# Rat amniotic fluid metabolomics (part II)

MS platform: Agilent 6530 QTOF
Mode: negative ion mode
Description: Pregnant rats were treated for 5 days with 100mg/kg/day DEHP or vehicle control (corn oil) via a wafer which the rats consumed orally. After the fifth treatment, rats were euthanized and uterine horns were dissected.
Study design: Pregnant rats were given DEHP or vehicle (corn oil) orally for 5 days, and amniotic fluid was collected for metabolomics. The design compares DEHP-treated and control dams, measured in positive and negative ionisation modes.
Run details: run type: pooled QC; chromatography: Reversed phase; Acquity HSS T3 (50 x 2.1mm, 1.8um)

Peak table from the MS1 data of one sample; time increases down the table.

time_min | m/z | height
25.53 | 857.604 | 1.6e3
25.53 | 888.569 | 1.0e3
25.55 | 232.917 | 1.0e3
25.56 | 840.619 | 9.9e2
25.57 | 226.977 | 1.0e3
25.58 | 830.642 | 1.5e3
25.58 | 270.847 | 1.1e3
25.58 | 174.873 | 9.4e2
25.58 | 184.903 | 1.2e3
25.59 | 744.555 | 3.6e3
25.59 | 278.885 | 1.3e3
25.59 | 352.920 | 1.0e3
25.60 | 829.645 | 2.6e3
25.60 | 794.570 | 1.4e3
25.60 | 195.814 | 1.2e3
25.62 | 822.580 | 2.2e3
25.63 | 900.595 | 3.2e3
25.63 | 962.564 | 1.6e3
25.63 | 197.808 | 1.4e3
25.63 | 890.570 | 1.0e3
25.63 | 140.901 | 9.5e2
25.63 | 289.918 | 1.4e3
25.63 | 918.552 | 1.0e3
25.65 | 218.956 | 1.1e3
25.66 | 173.956 | 2.5e3
25.66 | 138.896 | 1.6e3
25.66 | 968.580 | 1.2e3
25.66 | 303.900 | 9.9e2
25.67 | 278.875 | 1.5e3
25.67 | 352.918 | 1.4e3
25.67 | 268.852 | 1.3e3
25.68 | 882.623 | 9.7e2
25.68 | 173.929 | 4.3e3
25.68 | 651.474 | 2.3e3
25.68 | 165.896 | 1.9e3
25.69 | 179.844 | 9.9e2
25.70 | 923.647 | 3.4e3
25.70 | 845.630 | 3.1e3
25.70 | 941.605 | 1.7e3
25.70 | 986.612 | 1.3e3
25.71 | 985.615 | 1.5e3
25.71 | 991.635 | 1.4e3
25.71 | 232.918 | 1.3e3
25.72 | 913.618 | 1.0e3
25.72 | 169.836 | 1.0e3
25.72 | 189.919 | 9.5e2
25.72 | 226.976 | 9.4e2
25.73 | 774.537 | 1.1e3
25.73 | 158.892 | 9.3e2
25.73 | 172.870 | 1.3e3
25.74 | 184.905 | 1.1e3
25.76 | 776.555 | 1.2e3
25.77 | 268.848 | 1.5e3
25.77 | 395.392 | 1.1e3
25.78 | 285.879 | 9.5e2
25.80 | 833.520 | 3.0e3
25.81 | 193.855 | 1.7e3
25.82 | 270.850 | 1.0e3
25.83 | 201.883 | 2.0e3
25.83 | 278.886 | 1.1e3
25.83 | 268.855 | 1.0e3
25.83 | 352.916 | 9.5e2
25.84 | 834.525 | 1.6e3
25.84 | 209.833 | 1.3e3
25.84 | 508.873 | 9.5e2
25.85 | 173.929 | 3.0e3
25.85 | 188.903 | 2.0e3
25.85 | 858.524 | 1.2e3
25.86 | 269.840 | 1.0e3
25.87 | 193.857 | 1.7e3
25.88 | 191.861 | 2.0e3
25.88 | 285.877 | 1.0e3
25.88 | 414.888 | 9.8e2
25.88 | 858.612 | 9.4e2
25.90 | 246.890 | 1.0e3
25.92 | 901.537 | 1.1e3
25.93 | 828.657 | 2.5e3
25.94 | 914.602 | 4.2e3
25.94 | 232.914 | 1.3e3
25.95 | 818.628 | 2.7e3
25.95 | 901.551 | 9.6e2
25.96 | 222.840 | 1.0e3
25.97 | 260.900 | 1.7e3
25.98 | 695.504 | 1.0e3
25.98 | 189.913 | 9.8e2
25.98 | 202.864 | 9.5e2
25.98 | 192.831 | 9.8e2
25.99 | 201.881 | 1.9e3
26.01 | 886.558 | 2.0e3
26.01 | 724.518 | 1.8e3
26.01 | 228.878 | 1.1e3
26.01 | 218.958 | 1.1e3
26.01 | 197.809 | 1.1e3
26.02 | 232.912 | 1.1e3
26.03 | 193.858 | 1.4e3
26.03 | 628.544 | 1.1e3
26.03 | 117.025 | 9.6e2
26.05 | 158.893 | 1.0e3
26.06 | 173.956 | 1.6e3
26.08 | 844.647 | 3.6e3
26.08 | 854.674 | 3.0e3
26.08 | 231.872 | 1.3e3
26.08 | 138.895 | 1.2e3
26.08 | 173.927 | 3.1e3
26.08 | 847.644 | 1.0e3
26.08 | 189.919 | 9.9e2
26.09 | 728.560 | 1.7e3
26.09 | 270.851 | 1.0e3
26.10 | 778.576 | 2.9e3
26.11 | 219.836 | 1.2e3
26.11 | 285.882 | 1.1e3
26.11 | 162.842 | 1.1e3
26.12 | 901.548 | 1.1e3
26.13 | 287.835 | 1.2e3
26.13 | 197.811 | 9.5e2
26.14 | 857.676 | 1.5e3
26.14 | 231.869 | 1.3e3
26.16 | 207.923 | 1.3e3
26.16 | 184.906 | 1.0e3
26.16 | 328.890 | 9.8e2
26.16 | 340.202 | 9.6e2
26.17 | 259.871 | 1.9e3
26.18 | 246.889 | 1.1e3
26.18 | 270.851 | 9.7e2
26.18 | 115.921 | 3.3e3
26.18 | 886.553 | 1.8e3
26.18 | 226.976 | 9.6e2
26.19 | 231.870 | 1.5e3
26.20 | 509.313 | 1.1e3
26.20 | 482.878 | 9.8e2
26.21 | 887.565 | 2.9e3
26.21 | 232.915 | 1.3e3
26.21 | 298.861 | 1.2e3
26.21 | 289.833 | 1.0e3
26.22 | 883.535 | 2.3e3
26.23 | 278.893 | 9.7e2
26.23 | 285.878 | 1.3e3
26.23 | 291.786 | 9.3e2
26.24 | 201.880 | 1.8e3
26.26 | 284.878 | 4.5e3
26.26 | 888.570 | 1.3e3
26.26 | 884.539 | 1.3e3
26.26 | 207.923 | 1.2e3
26.27 | 249.844 | 1.9e3
26.28 | 245.893 | 1.2e3
26.28 | 246.890 | 1.1e3
26.28 | 219.839 | 9.5e2
26.29 | 901.541 | 1.3e3
26.31 | 218.959 | 1.1e3
26.32 | 201.887 | 2.2e3
26.33 | 509.315 | 9.9e2
26.34 | 821.632 | 2.7e3
26.34 | 197.809 | 1.8e3
26.34 | 961.618 | 1.3e3
26.34 | 967.635 | 1.1e3
26.35 | 232.917 | 9.7e2
26.35 | 269.842 | 9.4e2
26.36 | 899.647 | 2.5e3
26.36 | 917.608 | 1.4e3
26.36 | 889.609 | 1.1e3
26.38 | 209.834 | 1.2e3
26.38 | 232.911 | 1.2e3
26.38 | 246.888 | 1.0e3
26.38 | 189.915 | 9.9e2
26.38 | 245.894 | 9.4e2
26.39 | 379.270 | 1.0e3
26.39 | 190.904 | 1.0e3
26.40 | 260.899 | 1.3e3
26.41 | 195.812 | 1.3e3
26.41 | 174.873 | 9.8e2
26.42 | 172.870 | 1.3e3
26.43 | 268.853 | 1.4e3
26.43 | 195.849 | 9.5e2
26.44 | 138.894 | 1.8e3
26.44 | 203.885 | 1.4e3
26.46 | 149.919 | 1.4e3
26.46 | 994.646 | 1.2e3
26.46 | 289.918 | 1.1e3
26.46 | 174.876 | 1.1e3
26.47 | 173.928 | 4.8e3
26.47 | 227.201 | 1.5e3
26.48 | 987.632 | 3.1e3
26.48 | 943.623 | 2.4e3
26.48 | 993.650 | 2.2e3
26.48 | 915.634 | 1.6e3
26.48 | 184.902 | 1.1e3
26.48 | 352.917 | 1.1e3
26.48 | 847.646 | 4.4e3
26.48 | 159.946 | 1.9e3
26.48 | 203.972 | 1.3e3
26.48 | 171.138 | 1.3e3
26.48 | 983.615 | 1.1e3
26.48 | 268.851 | 1.0e3
26.48 | 428.187 | 9.8e2
26.49 | 289.919 | 1.4e3
26.49 | 182.899 | 1.3e3
26.50 | 917.632 | 9.7e2
26.51 | 680.575 | 3.9e3
26.51 | 207.923 | 1.6e3
26.51 | 690.605 | 1.4e3
26.51 | 227.203 | 1.4e3
26.51 | 115.953 | 1.4e3
26.51 | 179.841 | 1.2e3
26.51 | 832.652 | 1.1e3
26.51 | 352.920 | 9.4e2
26.51 | 928.635 | 9.3e2
26.51 | 192.827 | 9.3e2
26.53 | 173.926 | 4.0e3
26.53 | 232.913 | 1.0e3
26.53 | 218.957 | 1.1e3
26.54 | 169.835 | 1.1e3
26.55 | 268.858 | 1.1e3
26.56 | 629.490 | 1.3e3
26.58 | 339.200 | 3.9e3
26.59 | 132.872 | 2.0e3
26.60 | 269.841 | 9.7e2
26.60 | 117.025 | 9.4e2
26.61 | 287.834 | 1.4e3
26.61 | 888.569 | 1.1e3
26.61 | 340.204 | 1.1e3
26.63 | 293.782 | 9.6e2
26.64 | 284.878 | 3.8e3
26.64 | 268.853 | 1.1e3
26.64 | 190.904 | 1.1e3
26.64 | 378.915 | 1.1e3
26.64 | 164.838 | 1.0e3
26.64 | 467.306 | 9.3e2
26.65 | 138.898 | 1.1e3
26.66 | 285.878 | 1.1e3
26.66 | 226.977 | 9.7e2
26.66 | 189.916 | 9.7e2
26.66 | 298.859 | 9.6e2
26.67 | 219.835 | 1.2e3
26.67 | 192.830 | 1.0e3
26.68 | 166.923 | 1.5e3
26.69 | 232.911 | 1.3e3
26.69 | 860.537 | 1.1e3
26.70 | 245.893 | 1.1e3
26.72 | 289.831 | 9.8e2
26.73 | 201.882 | 2.1e3
26.73 | 184.907 | 1.3e3
26.74 | 245.892 | 1.3e3
26.77 | 173.955 | 1.4e3
26.81 | 232.914 | 1.3e3
26.82 | 132.869 | 2.1e3
26.83 | 222.841 | 1.0e3
26.84 | 340.201 | 1.0e3
26.85 | 285.876 | 1.0e3
26.86 | 189.917 | 1.1e3
26.86 | 198.863 | 1.0e3
26.87 | 655.503 | 1.1e3
26.87 | 174.880 | 1.0e3
26.87 | 298.862 | 9.3e2
26.88 | 249.844 | 1.7e3
26.89 | 172.871 | 1.1e3
26.89 | 369.237 | 1.1e3
26.89 | 268.852 | 1.1e3
26.90 | 260.902 | 1.8e3
26.90 | 679.507 | 1.2e3
26.91 | 467.307 | 1.1e3
26.91 | 886.556 | 1.0e3
26.91 | 860.542 | 9.4e2
26.93 | 248.965 | 2.3e3
26.93 | 115.953 | 1.1e3
26.94 | 509.328 | 1.4e3
26.94 | 901.543 | 1.4e3
26.94 | 195.812 | 9.7e2
26.97 | 270.854 | 1.1e3
26.98 | 304.913 | 2.0e3
26.98 | 232.914 | 1.6e3
26.98 | 128.881 | 1.1e3
26.99 | 173.927 | 2.9e3
26.99 | 226.977 | 1.1e3
26.99 | 268.853 | 1.3e3
27.00 | 192.832 | 9.5e2
27.02 | 845.678 | 1.6e3
27.03 | 184.908 | 1.4e3
27.03 | 164.836 | 9.6e2
27.03 | 826.417 | 9.4e2
27.04 | 859.688 | 1.7e3
27.04 | 260.899 | 1.5e3
27.05 | 138.897 | 1.1e3
27.05 | 246.892 | 1.0e3
27.06 | 826.410 | 9.5e2
27.07 | 158.893 | 9.7e2
27.09 | 173.927 | 2.8e3
27.09 | 197.808 | 1.3e3
27.09 | 184.856 | 9.3e2
27.09 | 130.878 | 1.3e3
27.11 | 508.875 | 9.5e2
27.12 | 289.918 | 9.4e2
27.13 | 298.865 | 9.4e2
27.14 | 174.874 | 1.0e3
27.15 | 300.902 | 1.2e3
27.15 | 218.958 | 1.1e3
27.16 | 138.894 | 1.2e3
27.18 | 201.881 | 2.0e3
27.18 | 193.856 | 2.0e3
27.19 | 199.850 | 2.5e3
27.19 | 846.664 | 2.5e3
27.19 | 132.869 | 2.2e3
27.19 | 856.689 | 1.9e3
27.20 | 942.637 | 3.6e3
27.20 | 207.925 | 1.2e3
27.23 | 219.836 | 1.2e3
27.24 | 203.884 | 1.3e3
27.26 | 298.860 | 1.2e3
27.27 | 201.879 | 2.0e3
27.29 | 189.920 | 1.0e3
27.30 | 231.870 | 1.6e3
27.31 | 859.534 | 2.3e3
27.33 | 656.575 | 1.8e3
27.33 | 666.608 | 1.1e3
27.33 | 192.929 | 1.0e3
27.34 | 752.551 | 3.4e3
27.34 | 378.918 | 1.4e3
27.36 | 888.572 | 1.1e3
27.37 | 173.928 | 2.7e3
27.37 | 339.200 | 1.4e3
27.37 | 174.877 | 9.4e2
27.38 | 164.838 | 1.2e3
27.38 | 222.842 | 1.0e3
27.38 | 508.872 | 1.0e3
27.39 | 201.881 | 2.0e3
27.39 | 249.843 | 1.9e3
27.39 | 287.835 | 1.5e3
27.39 | 158.893 | 1.1e3
27.39 | 218.958 | 1.2e3
27.39 | 289.831 | 1.1e3
27.41 | 245.894 | 1.1e3
27.41 | 298.860 | 1.0e3
27.42 | 886.555 | 1.2e3
27.42 | 189.917 | 9.7e2
27.44 | 285.878 | 1.4e3
27.47 | 201.878 | 2.1e3
27.47 | 860.538 | 1.1e3
27.48 | 284.878 | 4.2e3
27.49 | 207.923 | 9.3e2
27.51 | 182.899 | 9.3e2
27.53 | 201.882 | 2.0e3
27.53 | 268.856 | 9.7e2
27.54 | 246.888 | 1.1e3
27.54 | 682.591 | 4.1e3
27.54 | 692.621 | 2.6e3
27.54 | 287.838 | 1.2e3
27.56 | 195.812 | 9.3e2
27.57 | 174.877 | 9.3e2
27.58 | 222.839 | 9.7e2
27.59 | 328.889 | 9.4e2
27.59 | 231.870 | 1.5e3
27.59 | 137.894 | 9.6e2
27.60 | 201.880 | 2.0e3
27.60 | 209.832 | 1.1e3
27.61 | 298.865 | 1.0e3
27.64 | 260.901 | 1.8e3
27.66 | 189.917 | 9.7e2
27.71 | 824.417 | 1.2e3
27.73 | 826.412 | 1.1e3
27.74 | 197.808 | 1.5e3
27.75 | 173.928 | 3.2e3
27.76 | 138.894 | 1.4e3
27.76 | 945.636 | 9.3e2
27.77 | 849.665 | 1.7e3
27.77 | 130.878 | 1.2e3
27.78 | 927.679 | 1.9e3
27.79 | 269.838 | 1.0e3
27.79 | 197.809 | 1.8e3
27.79 | 195.812 | 1.2e3
27.79 | 192.927 | 1.0e3
27.79 | 172.870 | 9.7e2
27.80 | 928.681 | 1.3e3
27.80 | 369.239 | 1.2e3
27.80 | 226.977 | 1.2e3
27.80 | 167.837 | 1.0e3
27.80 | 169.836 | 1.0e3
27.81 | 989.646 | 1.2e3
27.81 | 207.921 | 1.1e3
27.81 | 115.954 | 1.1e3
27.81 | 440.887 | 1.0e3
27.81 | 271.836 | 9.5e2
27.84 | 149.919 | 1.5e3
27.84 | 269.842 | 9.3e2
27.85 | 169.834 | 1.1e3
27.85 | 149.994 | 9.3e2
27.86 | 190.902 | 9.8e2
27.88 | 778.566 | 2.0e3
27.89 | 779.569 | 1.6e3
27.89 | 209.834 | 1.3e3
27.89 | 218.957 | 1.1e3
27.89 | 184.909 | 9.3e2
27.89 | 173.929 | 3.0e3
27.90 | 232.913 | 1.2e3
27.90 | 271.836 | 9.8e2
27.93 | 754.567 | 1.0e3
27.93 | 256.236 | 9.3e2
27.94 | 269.837 | 9.7e2
27.94 | 233.862 | 9.7e2
27.96 | 248.965 | 1.9e3
27.96 | 231.869 | 1.3e3
27.97 | 192.927 | 1.2e3
